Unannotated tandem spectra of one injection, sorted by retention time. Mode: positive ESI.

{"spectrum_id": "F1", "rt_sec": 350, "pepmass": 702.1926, "mz_values": [341.0166, 355.0692, 371.1030, 429.0898, 432.9207, 446.9359, 446.9712, 460.9510, 462.9526, 506.9755, 508.9889, 520.9529, 523.0070, 536.9895, 539.0033, 551.0397, 580.9567, 583.0588, 594.9380, 625.1094, 655.9393, 702.1946], "intensity_values": [4, 4, 3, 6, 8, 22, 6, 33, 3, 30, 3, 29, 33, 9, 3, 5, 14, 4, 7, 11, 3, 100]}

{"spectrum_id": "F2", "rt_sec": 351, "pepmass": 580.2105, "mz_values": [312.9496, 326.9646, 372.9895, 386.9689, 388.9834, 415.0007, 433.0468, 461.0779, 503.1252, 563.1814, 580.2089], "intensity_values": [3, 3, 21, 100, 5, 6, 4, 5, 14, 8, 21]}

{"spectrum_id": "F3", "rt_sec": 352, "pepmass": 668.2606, "mz_values": [386.9316, 386.9685, 402.9634, 404.9796, 422.9893, 446.9702, 447.0250, 460.9514, 465.0349, 475.0555, 489.0716, 507.0819, 549.1296, 591.1774, 651.2311, 668.2591], "intensity_values": [6, 93, 100, 20, 4, 7, 13, 9, 7, 5, 35, 12, 31, 14, 8, 78]}

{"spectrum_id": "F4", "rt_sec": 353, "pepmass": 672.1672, "mz_values": [207.0322, 223.0634, 266.9985, 281.0511, 297.0826, 326.9660, 341.0190, 341.0546, 355.0701, 357.0755, 371.1011, 415.0364, 415.0720, 429.0882, 441.9872, 448.9689, 460.9508, 475.0018, 595.1535, 637.0893, 655.1403, 672.1653], "intensity_values": [4, 10, 5, 22, 6, 4, 8, 5, 45, 7, 12, 11, 3, 4, 2, 2, 3, 3, 3, 2, 2, 100]}

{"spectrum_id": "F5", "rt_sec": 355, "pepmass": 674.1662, "mz_values": [281.0499, 283.0487, 355.0698, 356.0688, 357.0676, 373.0990, 386.9686, 441.9864, 446.9706, 450.9680, 460.9494, 462.9484, 464.9474, 506.9400, 520.9549, 566.9800, 580.9576, 597.0252, 614.1813, 616.1763, 655.9472, 674.1660], "intensity_values": [9, 6, 11, 7, 16, 6, 9, 6, 6, 16, 11, 5, 9, 6, 22, 11, 12, 9, 31, 64, 8, 100]}

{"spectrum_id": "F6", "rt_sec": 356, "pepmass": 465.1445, "mz_values": [73.0491, 147.0661, 148.0664, 149.0634, 326.9867, 327.9857, 342.0177, 343.0170, 344.0169, 432.0869, 448.1192, 465.1464], "intensity_values": [5, 6, 6, 4, 3, 7, 15, 28, 62, 68, 100, 34]}

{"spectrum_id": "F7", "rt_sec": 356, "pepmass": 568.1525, "mz_values": [326.9640, 343.0190, 358.9375, 372.9541, 386.9709, 400.9881, 404.9732, 417.0753, 432.9935, 435.0058, 444.9640, 446.9685, 447.9440, 461.9542, 477.0454, 491.0665, 491.1477, 495.0692, 507.9817, 521.9579, 551.1235, 568.1561], "intensity_values": [6, 5, 14, 50, 100, 4, 5, 4, 95, 14, 5, 16, 4, 17, 4, 4, 7, 5, 6, 31, 4, 57]}

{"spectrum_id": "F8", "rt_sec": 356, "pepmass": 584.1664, "mz_values": [195.0362, 196.0386, 328.9645, 372.0601, 374.9892, 386.9684, 387.9676, 388.9668, 390.9716, 402.9824, 446.9417, 460.9518, 462.9870, 463.0237, 465.0420, 477.0014, 507.0898, 521.9542, 523.9611, 539.9500, 567.1445, 584.1705], "intensity_values": [16, 10, 9, 19, 14, 19, 32, 100, 12, 27, 8, 11, 9, 54, 12, 27, 12, 22, 17, 8, 14, 39]}

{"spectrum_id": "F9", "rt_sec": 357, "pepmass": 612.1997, "mz_values": [223.0628, 239.0026, 252.9836, 254.9976, 266.9984, 281.0517, 297.0472, 341.0182, 355.0698, 357.0870, 386.9676, 429.0882, 432.9223, 432.9958, 446.9352, 446.9723, 460.9534, 490.9785, 492.9948, 506.9768, 521.9571, 612.1986], "intensity_values": [6, 18, 20, 6, 16, 19, 6, 26, 100, 10, 10, 50, 6, 7, 7, 33, 16, 11, 10, 6, 5, 88]}

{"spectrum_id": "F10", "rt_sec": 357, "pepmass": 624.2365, "mz_values": [386.9344, 386.9697, 388.9866, 402.9650, 404.9811, 431.0336, 449.0435, 491.0898, 551.1464, 624.2375], "intensity_values": [4, 100, 8, 19, 3, 11, 7, 11, 5, 26]}

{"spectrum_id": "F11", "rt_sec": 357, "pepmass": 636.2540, "mz_values": [281.0547, 326.9657, 344.9755, 362.9875, 386.9695, 387.0245, 388.9846, 402.9628, 405.0361, 429.0700, 441.9875, 447.0323, 447.0790, 449.0414, 489.1275, 503.1071, 503.1456, 509.0972, 549.1848, 559.1951, 618.0046, 636.2465], "intensity_values": [12, 70, 56, 34, 100, 12, 21, 31, 15, 15, 25, 10, 25, 25, 29, 8, 9, 7, 8, 10, 21, 75]}

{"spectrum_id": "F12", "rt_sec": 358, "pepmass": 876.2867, "mz_values": [59.0655, 312.9858, 326.9660, 344.9776, 508.9756, 520.9117, 520.9548, 522.9510, 566.9818, 576.5222, 577.5204, 579.5224, 580.9562, 582.9655, 594.9379, 594.9862, 596.9406, 603.5337, 654.9469, 739.1582, 757.1557, 876.2836], "intensity_values": [5, 4, 9, 5, 8, 4, 11, 20, 7, 4, 40, 5, 24, 8, 14, 4, 4, 30, 6, 4, 6, 100]}

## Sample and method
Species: Homo sapiens
Run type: standard
Study: Metabolomics Workbench ST000662 - GNPS - Lipidomics of hormone-sensitive lipase variants
